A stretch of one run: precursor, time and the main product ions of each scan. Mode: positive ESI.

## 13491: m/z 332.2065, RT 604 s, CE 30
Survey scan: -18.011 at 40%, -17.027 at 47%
very strong, above 60% of base peak:
75.5457 / 76.1668 / 94.9655 / 319.7365

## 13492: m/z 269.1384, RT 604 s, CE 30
very strong, above 60% of base peak:
78.8901 / 156.1366 / 156.2622 / 210.3569

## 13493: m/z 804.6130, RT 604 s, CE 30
weak, below 5%:
93.0699 / 95.0854 / 121.1009 / 138.8808 / 282.2063 / 339.2901 / 512.7585 / 621.3795 / 746.4954
medium, 5-25%:
86.0963 / 463.2206 / 599.5029 / 622.4885
strong, 25-60%:
184.0731 / 745.4786
very strong, above 60% of base peak:
146.9816 / 621.4851

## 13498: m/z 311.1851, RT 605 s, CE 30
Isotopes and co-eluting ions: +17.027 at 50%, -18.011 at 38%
very strong, above 60% of base peak:
56.9865 / 69.0361 / 78.4727 / 111.6934 / 133.3872 / 162.7348

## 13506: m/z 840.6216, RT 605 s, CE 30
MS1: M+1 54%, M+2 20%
weak, below 5%:
102.0550 / 112.0088 / 125.0003 / 184.0427 / 185.0768 / 189.0116 / 341.3072 / 625.5206 / 782.5698
very strong, above 60% of base peak:
184.0730

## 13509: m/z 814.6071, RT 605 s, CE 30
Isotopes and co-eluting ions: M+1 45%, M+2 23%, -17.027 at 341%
medium, 5-25%:
253.2935 / 449.2757 / 519.7466 / 535.6358
very strong, above 60% of base peak:
184.0733

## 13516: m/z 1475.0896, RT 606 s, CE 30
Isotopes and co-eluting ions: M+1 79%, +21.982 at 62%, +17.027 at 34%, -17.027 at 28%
weak, below 5%:
153.8511 / 159.1161 / 168.8578 / 201.1644 / 556.8840 / 744.5574 / 745.5623
medium, 5-25%:
185.0766 / 313.2717
very strong, above 60% of base peak:
184.0729 / 597.4877

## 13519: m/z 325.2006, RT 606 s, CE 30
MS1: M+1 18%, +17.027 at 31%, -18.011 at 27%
very strong, above 60% of base peak:
53.4835 / 61.4702 / 273.7789

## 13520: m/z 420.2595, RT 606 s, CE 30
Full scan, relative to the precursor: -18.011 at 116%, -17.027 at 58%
very strong, above 60% of base peak:
50.3658 / 52.7449 / 69.9182 / 83.5573 / 264.2997 / 360.5903

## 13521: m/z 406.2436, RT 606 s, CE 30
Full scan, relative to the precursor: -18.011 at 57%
very strong, above 60% of base peak:
84.6522 / 111.5393 / 145.5163 / 156.4175 / 225.7319

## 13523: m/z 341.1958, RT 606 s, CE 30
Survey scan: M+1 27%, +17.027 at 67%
very strong, above 60% of base peak:
65.9744 / 120.2610 / 174.3834 / 223.7415

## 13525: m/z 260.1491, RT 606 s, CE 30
very strong, above 60% of base peak:
50.1811 / 51.2483 / 141.9935 / 162.3409 / 174.0855

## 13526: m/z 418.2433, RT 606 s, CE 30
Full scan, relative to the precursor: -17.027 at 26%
very strong, above 60% of base peak:
50.2031 / 52.7053 / 69.0160 / 81.2513 / 156.8450 / 192.3042 / 193.7373 / 197.5113

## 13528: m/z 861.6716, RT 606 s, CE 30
medium, 5-25%:
123.1177 / 165.0207 / 207.0912
very strong, above 60% of base peak:
184.0730

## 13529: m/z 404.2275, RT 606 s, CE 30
very strong, above 60% of base peak:
84.2722 / 105.6671 / 162.7148 / 173.4496 / 227.9503

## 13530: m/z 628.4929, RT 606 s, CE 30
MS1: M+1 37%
very strong, above 60% of base peak:
133.0860 / 262.7477 / 309.2436 / 331.9114

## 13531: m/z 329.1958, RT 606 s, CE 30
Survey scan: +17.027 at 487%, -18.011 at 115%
very strong, above 60% of base peak:
60.7376 / 129.9364 / 162.7400 / 207.3318 / 230.9290

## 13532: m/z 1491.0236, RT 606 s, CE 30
weak, below 5%:
182.2082 / 186.0776 / 187.8341 / 198.0882 / 585.4881 / 586.4962 / 623.4929 / 624.5048 / 683.5601 / 744.5592 / 746.5565
medium, 5-25%:
185.0766 / 745.5584
very strong, above 60% of base peak:
184.0730

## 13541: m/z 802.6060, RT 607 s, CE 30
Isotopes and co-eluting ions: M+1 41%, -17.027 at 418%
weak, below 5%:
104.2401 / 113.6899 / 117.6067 / 192.6374 / 243.7068 / 274.0143
medium, 5-25%:
744.5506
very strong, above 60% of base peak:
184.0730

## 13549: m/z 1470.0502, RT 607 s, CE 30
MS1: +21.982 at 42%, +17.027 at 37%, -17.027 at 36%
medium, 5-25%:
696.6714 / 744.5623 / 1152.0872
very strong, above 60% of base peak:
184.0730

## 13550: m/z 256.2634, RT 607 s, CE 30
medium, 5-25%:
111.0439 / 111.0793 / 241.0985
very strong, above 60% of base peak:
256.2628

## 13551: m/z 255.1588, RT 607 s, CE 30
very strong, above 60% of base peak:
54.8164 / 55.7265 / 62.5571 / 68.0543 / 96.6753 / 96.8345 / 115.3343 / 153.3705 / 237.1867

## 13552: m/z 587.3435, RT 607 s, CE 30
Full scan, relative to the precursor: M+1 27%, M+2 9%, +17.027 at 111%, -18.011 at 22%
strong, 25-60%:
104.1206 / 233.2420 / 270.3203 / 397.4432
very strong, above 60% of base peak:
427.2516

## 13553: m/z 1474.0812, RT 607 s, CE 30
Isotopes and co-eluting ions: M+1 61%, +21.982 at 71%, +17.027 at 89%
weak, below 5%:
222.4575
medium, 5-25%:
298.5009 / 403.7094 / 744.5616
very strong, above 60% of base peak:
184.0730

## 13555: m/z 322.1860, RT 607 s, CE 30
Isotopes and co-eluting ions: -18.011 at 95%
very strong, above 60% of base peak:
54.5713 / 57.6795 / 62.9152 / 133.4489 / 299.1236 / 319.0864

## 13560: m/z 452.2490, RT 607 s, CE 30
very strong, above 60% of base peak:
58.2441 / 114.9028 / 120.4877 / 164.0135 / 323.7881

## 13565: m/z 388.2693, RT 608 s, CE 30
very strong, above 60% of base peak:
56.5665 / 99.3399 / 103.1312 / 107.6563 / 119.4080 / 128.2547 / 181.9051 / 232.1224

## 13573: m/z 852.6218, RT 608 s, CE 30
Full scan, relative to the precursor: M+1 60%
weak, below 5%:
497.5374 / 575.5433
medium, 5-25%:
794.5724
very strong, above 60% of base peak:
184.0730

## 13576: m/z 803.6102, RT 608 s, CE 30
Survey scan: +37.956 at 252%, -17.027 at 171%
weak, below 5%:
185.0759 / 426.5222
medium, 5-25%:
86.0965 / 599.5057
strong, 25-60%:
184.0732 / 745.4713
very strong, above 60% of base peak:
146.9817 / 621.4852

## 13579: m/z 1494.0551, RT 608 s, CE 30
medium, 5-25%:
188.2800 / 383.3029
strong, 25-60%:
561.4897
very strong, above 60% of base peak:
184.0735

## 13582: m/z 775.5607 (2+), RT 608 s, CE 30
strong, 25-60%:
169.9183 / 191.9495 / 194.0292 / 200.1101 / 232.6745 / 247.7232 / 547.9108
very strong, above 60% of base peak:
184.0740

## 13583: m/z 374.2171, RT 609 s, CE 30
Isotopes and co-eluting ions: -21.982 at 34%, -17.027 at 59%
very strong, above 60% of base peak:
54.9556 / 69.8184 / 88.6321 / 96.0882 / 98.7169 / 118.5445 / 150.6790 / 165.3395 / 220.7197

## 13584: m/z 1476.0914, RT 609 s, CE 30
medium, 5-25%:
183.2242 / 286.0890 / 444.2968 / 509.1389 / 570.0562 / 598.4942 / 755.1524
strong, 25-60%:
313.2739
very strong, above 60% of base peak:
184.0732 / 597.4869

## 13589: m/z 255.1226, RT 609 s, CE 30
very strong, above 60% of base peak:
119.9053 / 122.9736 / 228.9141 / 237.1873

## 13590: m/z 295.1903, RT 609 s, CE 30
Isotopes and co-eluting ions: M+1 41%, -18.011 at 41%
very strong, above 60% of base peak:
55.0515 / 55.2328 / 74.7885 / 77.2197 / 261.3073

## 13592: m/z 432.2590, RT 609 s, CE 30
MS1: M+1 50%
very strong, above 60% of base peak:
52.1664 / 59.8341 / 66.5077 / 76.6713 / 89.9497 / 119.5505 / 220.3607 / 228.1189

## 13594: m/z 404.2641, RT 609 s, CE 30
very strong, above 60% of base peak:
51.0828 / 60.5370 / 60.6409 / 114.2623 / 119.4624 / 124.9885 / 128.9449 / 139.3009 / 301.5553

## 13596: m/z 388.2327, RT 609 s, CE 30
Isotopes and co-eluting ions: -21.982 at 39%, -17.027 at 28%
very strong, above 60% of base peak:
73.4557 / 108.4912 / 127.5708 / 127.5851

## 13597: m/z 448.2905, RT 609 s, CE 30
very strong, above 60% of base peak:
58.0154 / 61.0627 / 77.0564 / 94.8888 / 248.9898 / 392.8810

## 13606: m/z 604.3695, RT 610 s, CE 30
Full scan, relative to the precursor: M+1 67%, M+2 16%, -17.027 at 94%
medium, 5-25%:
234.0040 / 279.8209 / 428.2489
very strong, above 60% of base peak:
427.2498

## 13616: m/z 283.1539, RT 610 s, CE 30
very strong, above 60% of base peak:
52.4899 / 53.1183 / 53.5777 / 56.2421 / 85.7219

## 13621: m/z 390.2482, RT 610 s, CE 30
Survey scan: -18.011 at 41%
medium, 5-25%:
63.8557 / 66.3016 / 77.2120 / 80.7595 / 170.9045 / 291.6099
very strong, above 60% of base peak:
149.0228

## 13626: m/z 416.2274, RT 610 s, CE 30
very strong, above 60% of base peak:
57.9012 / 61.7588 / 67.5548 / 72.9975 / 74.7707 / 88.1756 / 228.9782 / 250.4328

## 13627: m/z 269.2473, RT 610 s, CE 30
very strong, above 60% of base peak:
95.2846 / 96.1165 / 99.0909 / 124.6401 / 132.7645 / 189.5170

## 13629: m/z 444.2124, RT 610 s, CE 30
very strong, above 60% of base peak:
124.9952 / 132.0841 / 147.1190 / 431.9169

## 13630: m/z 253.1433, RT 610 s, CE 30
very strong, above 60% of base peak:
58.3548 / 63.4368 / 81.4558 / 149.3389

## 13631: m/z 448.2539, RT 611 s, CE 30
very strong, above 60% of base peak:
76.0071 / 76.3288 / 161.4348 / 168.0213 / 294.8106

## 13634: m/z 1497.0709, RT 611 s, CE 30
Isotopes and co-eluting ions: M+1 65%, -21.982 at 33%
weak, below 5%:
185.0775
medium, 5-25%:
251.6466
very strong, above 60% of base peak:
184.0731

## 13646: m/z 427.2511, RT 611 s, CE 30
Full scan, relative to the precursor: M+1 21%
medium, 5-25%:
132.1384 / 265.0732 / 299.2596 / 406.7935
very strong, above 60% of base peak:
427.2494

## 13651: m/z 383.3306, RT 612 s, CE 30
medium, 5-25%:
54.1359 / 64.1317 / 216.8882 / 323.6958
strong, 25-60%:
85.6333
very strong, above 60% of base peak:
383.3313

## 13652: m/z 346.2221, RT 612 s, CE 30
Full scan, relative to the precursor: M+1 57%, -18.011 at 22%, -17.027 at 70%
very strong, above 60% of base peak:
61.2023 / 67.0697 / 75.2369 / 82.5719 / 111.7645 / 239.7163

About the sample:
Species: Caenorhabditis elegans
MS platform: Thermo Orbitrap ID-X Tribrid
This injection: genotype: wild type; time: day 1 adult; medium: NGM plates with OP50, 51 mM NaCl; material: whole worms (day 1 adults); method: positive mode lipidomics, C18; chromatography: Reversed phase; Thermo Accucore Vanquish C18+ UHPLC (100 x 2.1mm, 1.5um)
Project: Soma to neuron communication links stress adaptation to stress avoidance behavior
